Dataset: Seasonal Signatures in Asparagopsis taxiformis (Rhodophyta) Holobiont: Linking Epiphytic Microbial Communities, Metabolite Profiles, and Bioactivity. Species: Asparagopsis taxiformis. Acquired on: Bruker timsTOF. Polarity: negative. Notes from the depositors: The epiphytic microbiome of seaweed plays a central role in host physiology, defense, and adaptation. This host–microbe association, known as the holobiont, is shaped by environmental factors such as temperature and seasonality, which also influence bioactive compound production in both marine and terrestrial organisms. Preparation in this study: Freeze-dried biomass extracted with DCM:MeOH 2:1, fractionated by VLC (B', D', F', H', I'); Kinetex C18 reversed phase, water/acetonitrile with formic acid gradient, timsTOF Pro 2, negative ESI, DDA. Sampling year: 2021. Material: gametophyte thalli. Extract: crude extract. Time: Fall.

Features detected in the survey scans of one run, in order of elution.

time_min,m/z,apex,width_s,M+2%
12.09,160.893,2.2e3,19,-
12.09,164.896,1.5e3,11,-
12.09,339.003,1.2e3,12,-
12.15,216.934,1.4e3,9,-
12.15,394.853,1.4e3,27,-
12.15,534.818,1.4e3,16,-
12.17,192.911,2.9e3,67,-
12.18,350.870,3.3e3,44,-
12.18,474.848,1.5e3,28,-
12.18,562.768,1.4e3,15,-
12.20,140.978,3.6e3,55,-
12.20,376.907,2.6e3,39,-
12.20,246.943,2.1e3,43,-
12.20,310.935,2.1e3,37,-
12.20,496.796,2.0e3,30,-
12.20,384.876,1.8e3,21,-
12.20,428.861,1.6e3,19,-
12.22,367.883,3.4e3,24,-
12.22,310.878,2.4e3,49,-
12.22,540.820,1.6e3,28,-
12.22,368.849,1.6e3,25,-
12.22,115.921,1.6e3,23,-
12.22,322.898,1.2e3,10,-
12.22,579.812,1.2e3,7,-
12.24,612.797,4.5e3,25,-
12.24,350.839,3.5e3,36,-
12.24,416.842,3.0e3,40,-
12.24,408.856,1.5e3,12,-
12.24,417.862,1.5e3,13,-
12.26,141.017,4.4e3,123,-
12.26,162.960,4.1e3,42,-
12.26,347.887,4.1e3,22,-
12.26,456.834,2.3e3,36,-
12.26,580.812,1.7e3,25,-
12.26,562.799,1.4e3,19,-
12.26,184.968,1.3e3,35,-
12.27,390.831,3.2e3,33,-
12.27,546.825,3.1e3,28,-
12.27,824.725,2.6e3,22,-
12.27,416.899,2.1e3,34,-
12.27,182.989,1.2e3,6,-
12.29,434.855,2.4e3,38,-
12.29,244.906,2.0e3,59,-
12.29,718.761,1.9e3,18,-
12.31,375.855,2.1e3,25,-
12.31,564.791,1.5e3,16,-
12.33,178.903,4.1e3,52,-
12.33,270.943,1.9e3,55,-
12.33,522.806,1.9e3,24,-
12.33,482.871,1.4e3,15,-
12.33,220.915,1.1e3,23,-
12.34,456.804,3.3e3,35,-
12.34,273.883,1.9e3,60,-
12.38,284.868,3.5e3,41,-
12.38,204.971,1.6e3,37,-
12.39,304.901,1.6e3,36,-
12.39,166.958,1.5e3,31,-
12.43,476.836,1.5e3,21,-
12.48,436.844,2.0e3,41,-
12.50,330.880,1.7e3,39,-
12.55,370.873,2.4e3,42,-
12.64,198.937,1.3e3,25,-
12.65,158.943,1.7e3,36,-
12.77,224.916,2.7e3,83,-
12.79,264.908,2.5e3,92,-
12.84,154.947,1.4e3,32,-
12.88,310.935,1.2e3,6,-
12.98,204.971,1.1e3,12,-
13.00,260.893,1.6e3,26,-
13.00,328.880,1.2e3,10,-
13.01,198.937,1.2e3,6,-
13.03,176.936,1.3e3,7,-
13.08,284.867,1.3e3,7,-
13.13,255.233,1.4e3,66,-
13.18,172.958,1.5e3,31,-
13.18,158.944,1.5e3,13,-
13.25,273.883,1.2e3,12,-
13.29,201.026,1.7e3,46,-
13.30,134.973,1.1e3,7,-
13.39,217.003,2.3e3,61,-
13.42,143.916,1.6e3,8,-
13.46,118.952,1.3e3,10,-
13.51,420.188,1.8e3,4,-
13.51,270.942,1.4e3,28,-
13.55,204.971,1.4e3,18,-
13.56,328.880,2.3e3,49,-
13.56,394.851,2.0e3,52,-
13.56,376.906,1.1e3,15,-
13.60,416.842,1.8e3,36,-
13.60,246.930,1.3e3,5,-
13.62,506.832,1.8e3,26,-
13.62,310.935,1.4e3,17,-
13.64,456.804,1.4e3,28,-
13.66,440.860,2.8e3,35,-
13.66,310.878,2.4e3,43,-
13.68,299.045,3.7e3,15,-
13.68,144.965,3.7e3,14,-
13.68,118.952,1.3e3,8,-
13.70,434.846,1.5e3,21,-
13.72,407.016,2.3e3,9,-
13.72,512.980,2.1e3,5,-
13.72,321.080,1.4e3,5,-
13.74,339.003,4.4e3,10,-
13.74,341.045,2.2e3,9,-
13.74,447.009,1.6e3,6,-
13.74,343.063,1.6e3,8,-
13.76,220.146,4.3e3,6,-
13.76,315.158,3.4e3,7,-
13.78,350.839,2.5e3,31,-
13.78,390.831,2.0e3,33,-
13.80,143.916,1.2e3,12,-
13.82,156.921,4.1e3,43,-
13.82,222.915,2.5e3,60,-
13.82,220.914,1.6e3,23,-
13.84,204.913,2.8e3,41,-
13.84,350.870,2.2e3,47,-
13.84,244.906,2.1e3,38,-
13.85,284.867,3.1e3,36,-
13.85,261.025,1.7e3,9,-
13.87,237.099,1.8e3,10,-
13.87,161.100,1.6e3,9,-
13.87,192.912,1.2e3,9,-
13.89,300.810,1.3e3,11,-
13.91,216.854,1.6e3,37,-
13.92,544.966,3.6e3,5,-
13.92,352.862,2.2e3,33,-
13.94,292.192,3.3e3,5,-
13.96,286.891,1.8e3,31,-
13.98,206.155,2.4e3,4,-
14.00,291.200,3.4e3,6,-
14.00,246.898,2.3e3,32,-
14.01,311.168,2.4e3,6,-
14.08,305.215,2.3e3,7,-
14.10,325.185,4.1e3,6,-
14.12,196.869,1.8e3,31,-
14.12,236.105,1.3e3,13,-
14.14,465.313,1.2e3,5,-
14.15,256.847,1.6e3,28,-
14.15,311.117,1.1e3,6,-
14.17,274.181,1.9e3,4,-
14.17,359.262,1.5e3,19,-
14.17,180.926,1.5e3,31,-
14.19,429.213,2.2e3,47,-
14.22,489.268,1.2e3,14,-
14.24,473.281,3.9e3,5,-
14.26,357.246,1.7e3,20,-
14.26,469.238,1.4e3,11,-
14.27,174.887,2.0e3,43,-
14.27,135.895,1.4e3,40,-
14.31,199.170,3.9e3,7,-
14.31,429.247,2.6e3,53,-
14.34,443.141,2.4e3,38,-
14.36,383.174,2.2e3,24,-
14.39,467.230,3.0e3,39,-
14.41,687.577,4.6e3,25,-
14.41,367.162,2.0e3,34,-
14.41,465.312,1.7e3,29,-
14.41,365.218,1.5e3,17,-
14.41,221.155,1.2e3,6,-
14.43,307.195,3.0e3,32,-
14.43,343.267,2.2e3,44,-
14.43,339.236,1.8e3,32,-
14.43,130.944,1.8e3,32,-
14.43,198.896,1.5e3,38,-
14.44,605.478,3.9e3,32,-
14.44,255.233,3.6e3,41,-
14.44,453.270,3.1e3,24,-
14.44,100.933,2.8e3,36,-
14.44,225.186,2.1e3,4,-
14.44,591.462,2.1e3,24,-
14.44,617.482,1.6e3,18,-
14.46,688.581,3.0e3,21,-
14.46,587.338,2.5e3,25,-
14.46,447.237,1.6e3,20,-
14.46,331.286,1.6e3,15,-
14.48,284.259,3.9e3,26,-
14.48,468.288,2.8e3,31,-
14.48,703.595,2.6e3,28,-
14.48,213.186,2.3e3,8,-
14.50,519.390,4.6e3,25,-
14.50,409.264,4.0e3,36,-
14.50,691.286,3.6e3,31,-
14.50,391.310,1.6e3,22,-
14.51,642.575,3.6e3,31,-
14.51,533.351,3.3e3,35,-
14.51,449.294,2.6e3,27,-
14.51,299.044,1.7e3,38,-
14.51,241.075,1.6e3,8,-
14.51,345.283,1.5e3,17,-
14.53,375.293,4.0e3,25,-
14.53,680.549,3.7e3,29,-
14.53,581.433,1.9e3,23,-
14.53,521.218,1.6e3,22,-
14.53,405.286,1.1e3,16,-
14.55,312.291,2.4e3,31,-
14.55,676.270,2.1e3,29,-
14.56,589.337,1.5e3,18,-
14.56,423.027,1.2e3,7,-
14.58,686.308,2.5e3,27,-
14.58,566.478,1.9e3,16,-
